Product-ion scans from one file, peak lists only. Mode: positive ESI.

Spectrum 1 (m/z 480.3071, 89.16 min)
{"peak_list": [[339.3445, 70], [419.1745, 7], [462.1706, 100]]}

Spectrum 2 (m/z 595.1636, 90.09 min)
{"peak_list": [[287.0618, 100], [449.1960, 14]]}

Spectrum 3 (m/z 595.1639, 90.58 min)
{"peak_list": [[287.0611, 100], [449.1041, 14]]}

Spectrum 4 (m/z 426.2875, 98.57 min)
{"peak_list": [[133.0638, 16], [281.2268, 13], [312.3895, 19], [339.2365, 15], [340.1602, 24], [342.0629, 17], [385.0327, 28], [395.3119, 18], [408.2747, 100], [409.3536, 14]]}

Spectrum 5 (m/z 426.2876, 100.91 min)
{"peak_list": [[189.0407, 16], [268.9261, 20], [281.0881, 16], [315.2181, 17], [337.3434, 18], [339.2889, 23], [342.0121, 22], [370.3742, 25], [395.4669, 47], [408.2705, 100]]}

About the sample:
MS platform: LTQ-FT
